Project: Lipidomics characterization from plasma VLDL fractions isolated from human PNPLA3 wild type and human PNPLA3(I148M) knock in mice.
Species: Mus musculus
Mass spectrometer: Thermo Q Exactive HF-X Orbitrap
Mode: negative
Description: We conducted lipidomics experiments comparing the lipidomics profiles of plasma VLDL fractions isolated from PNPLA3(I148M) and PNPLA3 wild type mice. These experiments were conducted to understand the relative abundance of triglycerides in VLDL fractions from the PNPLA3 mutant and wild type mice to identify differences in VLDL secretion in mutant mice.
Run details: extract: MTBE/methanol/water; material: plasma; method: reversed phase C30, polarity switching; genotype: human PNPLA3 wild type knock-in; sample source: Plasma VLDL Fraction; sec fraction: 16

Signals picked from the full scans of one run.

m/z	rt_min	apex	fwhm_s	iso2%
249.9637	9.26	6.8e4	7	-
304.9142	9.26	5.8e4	5	-
552.9426	9.28	7.1e4	50	-
514.9208	9.28	6.1e4	7	-
658.8198	9.29	7.4e4	19	-
237.0756	9.31	6.0e4	16	-
534.9317	9.32	7.9e4	7	-
367.1353	9.34	6.6e4	14	-
249.1177	9.35	1.1e5	26	-
248.9370	9.37	1.3e5	11	-
247.7958	9.37	9.3e4	97	-
294.9539	9.37	6.3e4	9	-
443.1514	9.37	5.1e4	5	-
357.0643	9.40	5.0e4	9	-
325.1843	9.41	7.6e4	4	-
362.8763	9.41	6.1e4	24	-
249.0098	9.42	1.9e5	26	-
244.1138	9.44	9.2e4	82	-
243.0603	9.48	1.0e5	20	-
642.8067	9.48	9.4e4	13	-
640.8101	9.50	9.6e4	31	-
249.9639	9.50	7.5e4	16	-
301.5270	9.50	6.4e4	16	-
245.9890	9.50	5.3e4	9	-
735.5826	9.51	6.9e4	7	-
576.8823	9.51	5.4e4	8	-
458.8947	9.53	6.4e4	24	-
311.1691	9.54	9.9e4	54	-
219.0984	9.56	7.0e4	12	-
362.9415	9.57	6.8e4	20	-
237.0757	9.57	6.2e4	5	-
212.9649	9.59	6.5e4	35	-
314.9094	9.60	9.0e4	17	-
278.1110	9.60	6.1e4	12	-
353.9546	9.62	9.6e4	20	-
556.8737	9.62	4.4e4	6	-
210.8838	9.63	1.6e5	9	-
230.0413	9.63	6.8e4	27	-
582.8822	9.65	7.9e4	12	-
492.8560	9.65	5.4e4	13	-
249.0098	9.68	1.8e5	15	-
249.1193	9.68	9.8e4	15	-
466.9446	9.68	6.8e4	19	-
756.9437	9.68	5.2e4	5	-
616.8697	9.71	5.9e4	10	-
658.8189	9.72	7.3e4	10	-
735.5825	9.72	5.0e4	12	-
248.9371	9.73	1.7e5	15	-
248.8296	9.73	1.3e5	59	-
249.2140	9.75	7.4e4	15	-
334.0262	9.75	6.7e4	7	-
299.0979	9.76	9.8e4	7	-
249.9640	9.76	9.1e4	13	-
372.1139	9.76	8.8e4	48	-
243.0605	9.76	8.1e4	19	-
219.0983	9.76	7.1e4	10	-
236.9297	9.78	1.1e5	10	-
640.8101	9.78	8.3e4	10	-
224.8094	9.79	1.5e5	36	-
346.9975	9.79	8.0e4	21	-
576.8827	9.79	5.2e4	10	-
248.7301	9.81	9.8e4	24	-
726.6455	9.87	9.8e4	85	-
208.0725	9.87	8.5e4	73	-
602.8539	9.88	6.9e4	13	-
267.0679	9.94	8.1e4	42	-
353.9549	9.94	7.7e4	14	-
280.0899	9.94	7.2e4	18	-
303.9139	9.94	6.8e4	7	-
634.8806	9.94	5.1e4	7	-
582.9089	9.96	8.4e4	32	-
536.8636	9.96	8.0e4	4	-
484.9548	9.97	8.9e4	68	-
301.5251	9.99	6.5e4	19	-
492.8561	10.01	6.4e4	11	-
640.8094	10.01	6.3e4	12	-
534.9313	10.01	6.1e4	8	-
249.0098	10.04	1.6e5	10	-
249.9638	10.04	9.8e4	8	-
359.1081	10.04	9.7e4	38	-
249.1172	10.06	1.1e5	26	-
550.9452	10.06	1.1e5	12	-
353.9548	10.06	7.9e4	26	-
658.8202	10.07	5.0e4	10	-
212.9648	10.07	4.9e4	6	-
743.5963	10.09	5.6e4	8	-
250.9805	10.10	1.1e5	59	-
207.9309	10.10	1.1e5	27	-
550.8803	10.10	8.8e4	8	-
576.8831	10.13	7.2e4	8	-
642.8068	10.13	6.7e4	30	-
325.1844	10.15	7.9e4	30	-
248.7297	10.15	7.5e4	12	-
652.8289	10.18	9.0e4	36	-
245.9889	10.19	7.4e4	11	-
249.2145	10.22	7.9e4	7	-
294.9540	10.24	7.7e4	5	-
466.9452	10.24	7.2e4	8	-
249.9640	10.25	9.9e4	11	-
248.9324	10.25	8.9e4	4	-
362.9417	10.25	6.6e4	5	-
355.0872	10.25	6.0e4	13	-
224.8127	10.27	1.3e5	9	-
230.0415	10.30	8.3e4	15	-
304.9145	10.30	7.8e4	13	-
212.9649	10.30	6.3e4	7	-
248.8309	10.31	1.2e5	30	-
702.5883	10.32	1.7e5	32	-
500.9067	10.32	6.3e4	24	-
357.0643	10.32	6.1e4	7	-
249.0142	10.34	1.2e5	11	-
243.0605	10.34	8.4e4	18	-
624.8595	10.34	6.9e4	45	-
317.0967	10.34	6.4e4	15	-
552.9428	10.34	5.8e4	35	-
231.0483	10.34	5.7e4	8	-
536.8642	10.37	8.7e4	40	-
237.0756	10.37	8.1e4	21	-
249.9640	10.38	8.0e4	7	-
769.5722	10.40	1.3e5	12	-
458.8948	10.40	6.3e4	12	-
301.5254	10.40	5.9e4	13	-
467.9485	10.40	5.6e4	6	-
362.9416	10.41	6.5e4	8	-
249.1200	10.43	9.6e4	17	-
249.9639	10.43	8.2e4	4	-
294.9540	10.44	8.9e4	7	-
384.9485	10.46	7.9e4	21	-
311.1691	10.46	7.5e4	81	-
243.0606	10.46	6.3e4	17	-
654.8258	10.47	1.2e5	165	-
550.9449	10.47	9.5e4	24	-
278.1111	10.47	5.8e4	7	-
287.0696	10.49	7.6e4	11	-
224.8080	10.50	1.4e5	46	-
472.9359	10.50	7.1e4	56	-
372.1270	10.52	5.7e4	13	-
414.1237	10.52	4.4e4	9	-
582.8820	10.53	7.7e4	26	-
362.8757	10.53	6.4e4	4	-
208.0495	10.53	5.5e4	8	-
230.0413	10.55	7.9e4	9	-
656.8228	10.56	1.1e5	76	-
403.0932	10.56	8.4e4	31	-
845.5896	10.56	6.4e4	6	-
466.9444	10.56	4.9e4	8	-
249.9640	10.58	9.1e4	11	-
756.9459	10.58	5.9e4	9	-
456.8981	10.58	4.3e4	5	-
346.9973	10.59	8.9e4	76	-
237.0756	10.59	7.8e4	15	-
359.1080	10.61	9.9e4	40	-
458.8948	10.61	7.8e4	10	-
500.9067	10.61	6.6e4	14	-
393.9432	10.61	5.6e4	11	-
325.1845	10.62	7.9e4	27	-
267.0679	10.63	7.5e4	20	-
638.8131	10.66	6.4e4	19	-
814.6005	10.66	6.4e4	14	-
287.0697	10.66	6.0e4	8	-
838.9483	10.68	7.9e4	22	-
249.9638	10.69	1.2e5	4	-
582.9085	10.69	5.7e4	5	-
219.0983	10.71	7.6e4	31	-
231.0484	10.71	4.2e4	5	-
247.7959	10.72	1.1e5	61	-
334.0264	10.72	5.4e4	14	-
301.5262	10.74	5.9e4	7	-
534.9308	10.74	5.3e4	6	-
249.1159	10.75	1.1e5	44	-
484.9549	10.75	7.3e4	16	-
207.9309	10.77	1.1e5	11	-
550.8807	10.77	1.0e5	43	-
640.8101	10.77	9.4e4	20	-
230.0414	10.77	8.5e4	34	-
562.8748	10.77	8.3e4	11	-
314.9094	10.77	8.2e4	6	-
303.9142	10.77	4.7e4	7	-
249.9639	10.81	9.9e4	9	-
652.8288	10.81	8.2e4	12	-
393.9437	10.81	5.6e4	9	-
482.9576	10.83	1.2e5	34	-
500.9067	10.86	6.2e4	13	-
362.9415	10.87	8.6e4	21	-
249.9638	10.89	9.2e4	4	-
243.0604	10.90	9.9e4	18	-
634.8809	10.90	6.9e4	9	-
339.9045	10.91	5.9e4	9	-
590.8979	10.91	5.6e4	5	-
536.8641	10.94	9.8e4	18	-
727.6005	10.94	7.9e4	22	-
236.9298	10.94	7.7e4	19	-
747.6177	10.96	1.0e5	47	-
248.9282	10.96	7.4e4	13	-
248.9372	10.97	2.0e5	17	-
624.8594	10.97	1.1e5	19	-
540.8578	10.97	8.9e4	68	-
249.9638	10.97	7.3e4	4	-
304.9144	10.99	7.1e4	8	-
294.9537	11.00	9.6e4	30	-
